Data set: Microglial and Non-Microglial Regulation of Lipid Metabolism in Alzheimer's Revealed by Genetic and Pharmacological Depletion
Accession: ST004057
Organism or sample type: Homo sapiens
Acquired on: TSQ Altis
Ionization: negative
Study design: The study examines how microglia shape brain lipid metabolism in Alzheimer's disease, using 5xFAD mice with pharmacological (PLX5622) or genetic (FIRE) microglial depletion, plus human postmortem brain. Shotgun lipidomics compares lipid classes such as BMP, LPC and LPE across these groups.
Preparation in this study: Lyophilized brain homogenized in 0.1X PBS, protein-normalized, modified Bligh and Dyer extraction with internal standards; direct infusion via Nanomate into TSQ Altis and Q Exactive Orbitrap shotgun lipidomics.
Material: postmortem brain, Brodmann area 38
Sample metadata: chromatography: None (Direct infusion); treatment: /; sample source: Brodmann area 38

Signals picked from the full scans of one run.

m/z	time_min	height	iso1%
719.6	0.59	3.3e4	-
663.7	0.59	3.2e4	-
999.4	0.59	3.0e4	-
984.2	0.59	2.9e4	-
921.7	0.59	2.9e4	-
977.9	0.59	2.8e4	-
997.6	0.59	2.7e4	-
963.4	0.59	2.0e4	-
708.0	0.60	6.7e4	-
700.1	0.60	6.2e4	-
668.8	0.60	4.9e4	-
962.9	0.60	3.5e4	-
617.7	0.60	3.3e4	-
964.8	0.60	3.3e4	-
997.2	0.60	2.5e4	-
968.2	0.60	1.5e4	-
647.3	0.61	6.2e4	-
623.5	0.61	5.9e4	-
738.0	0.61	5.8e4	-
673.5	0.61	5.7e4	-
732.4	0.61	5.4e4	-
655.4	0.61	5.0e4	-
671.9	0.61	4.5e4	-
898.7	0.61	4.4e4	-
946.6	0.61	4.2e4	67
674.4	0.61	4.1e4	-
860.1	0.61	3.9e4	-
924.8	0.61	3.5e4	-
942.7	0.61	2.8e4	-
979.5	0.61	2.7e4	-
973.0	0.61	2.6e4	-
939.4	0.61	2.6e4	-
731.8	0.63	8.4e4	-
916.9	0.63	5.7e4	-
831.6	0.63	5.5e4	-
672.4	0.63	5.4e4	-
855.4	0.63	5.1e4	-
882.9	0.63	4.7e4	-
607.9	0.63	4.6e4	-
612.3	0.63	4.0e4	-
936.6	0.63	3.8e4	-
627.6	0.63	3.6e4	-
929.5	0.63	3.5e4	-
618.5	0.63	3.3e4	-
977.4	0.63	2.7e4	-
990.4	0.63	2.4e4	-
949.8	0.63	2.1e4	-
692.2	0.64	5.5e4	-
653.3	0.64	5.4e4	-
677.6	0.64	5.2e4	-
877.3	0.64	4.7e4	-
706.0	0.64	4.1e4	-
995.0	0.64	3.7e4	-
951.5	0.64	2.5e4	75
995.7	0.64	2.3e4	-
981.6	0.64	1.9e4	-
646.3	0.65	6.5e4	-
630.5	0.65	5.8e4	-
678.9	0.65	5.6e4	-
872.1	0.65	4.5e4	65
991.6	0.65	3.1e4	-
998.9	0.65	2.4e4	-
670.5	0.67	6.5e4	-
706.5	0.67	6.5e4	-
614.2	0.67	5.7e4	-
639.4	0.67	5.5e4	-
626.6	0.67	4.5e4	-
632.0	0.67	4.2e4	-
927.8	0.67	3.7e4	-
616.2	0.67	3.6e4	-
960.1	0.67	3.3e4	-
854.6	0.68	6.6e4	-
663.3	0.68	4.6e4	-
945.6	0.68	4.4e4	-
607.4	0.68	4.2e4	-
657.8	0.68	3.6e4	-
935.3	0.68	3.2e4	-
803.6	0.69	8.3e4	-
674.8	0.69	5.7e4	-
642.0	0.69	4.8e4	-
626.2	0.69	3.8e4	-
662.9	0.69	3.7e4	-
976.9	0.69	3.4e4	-
758.6	0.71	1.3e5	-
603.5	0.71	7.7e4	-
612.3	0.71	6.3e4	-
651.0	0.71	5.5e4	-
652.7	0.71	5.2e4	-
632.4	0.71	4.1e4	-
901.7	0.71	4.1e4	-
911.4	0.71	3.4e4	-
966.9	0.71	3.3e4	-
938.4	0.71	2.9e4	-
965.5	0.71	2.8e4	-
958.9	0.71	2.1e4	-
602.5	0.72	7.6e4	-
617.2	0.72	6.5e4	-
660.4	0.72	5.9e4	-
625.8	0.72	4.3e4	-
996.5	0.72	4.1e4	-
623.1	0.72	4.1e4	-
638.9	0.72	3.9e4	-
647.6	0.72	3.7e4	-
673.9	0.72	3.3e4	-
939.8	0.72	3.2e4	-
999.6	0.72	2.2e4	-
711.5	0.73	8.0e4	-
675.7	0.73	7.8e4	-
676.5	0.73	5.6e4	-
734.0	0.73	4.9e4	-
642.8	0.73	3.9e4	-
948.2	0.73	3.4e4	-
994.4	0.73	2.7e4	-
895.4	0.73	2.7e4	-
967.5	0.73	2.1e4	-
731.5	0.75	9.5e4	-
870.6	0.75	5.6e4	-
926.7	0.75	3.2e4	-
973.7	0.75	3.2e4	-
954.2	0.75	2.7e4	-
669.3	0.76	5.1e4	-
631.1	0.76	4.5e4	-
632.9	0.76	4.4e4	-
922.5	0.76	4.0e4	-
947.1	0.76	2.6e4	-
982.6	0.76	2.6e4	-
678.0	0.78	6.8e4	-
873.7	0.78	6.1e4	-
631.5	0.78	5.7e4	-
663.9	0.78	4.9e4	-
636.1	0.78	3.7e4	-
695.3	0.79	5.8e4	-
615.7	0.79	5.5e4	-
933.7	0.79	4.7e4	-
851.3	0.79	4.4e4	-
651.2	0.79	4.0e4	-
636.4	0.79	2.7e4	-
697.4	0.80	6.0e4	-
680.6	0.80	5.3e4	-
666.2	0.80	4.6e4	-
975.3	0.80	3.2e4	-
958.4	0.80	3.1e4	-
650.3	0.82	3.8e4	-
633.7	0.82	3.8e4	-
962.9	0.82	3.1e4	-
957.2	0.82	2.7e4	-
953.4	0.82	2.7e4	-
625.5	0.82	2.7e4	-
962.0	0.82	2.0e4	-
604.3	0.83	4.8e4	-
610.6	0.83	4.6e4	-
624.1	0.83	4.5e4	-
668.6	0.83	4.1e4	-
996.9	0.83	3.4e4	-
988.8	0.83	2.9e4	-
640.2	0.84	4.6e4	-
637.2	0.84	4.5e4	-
605.6	0.84	4.5e4	-
910.1	0.84	4.2e4	-
707.6	0.84	3.7e4	-
989.3	0.84	3.4e4	-
627.6	0.84	3.1e4	-
973.0	0.84	1.8e4	-
981.2	0.84	1.6e4	-
602.1	0.86	5.1e4	-
622.7	0.86	3.6e4	-
719.3	0.87	8.3e4	-
703.9	0.87	6.3e4	-
947.3	0.87	3.6e4	-
664.8	0.87	3.5e4	-
979.5	0.87	2.7e4	-
966.0	0.87	2.0e4	-
926.2	0.88	3.0e4	-
691.7	0.88	2.7e4	-
714.0	0.90	7.2e4	-
640.0	0.90	4.6e4	-
661.9	0.90	2.5e4	-
648.4	0.91	4.2e4	-
651.4	0.95	4.2e4	-
979.6	0.95	2.3e4	-
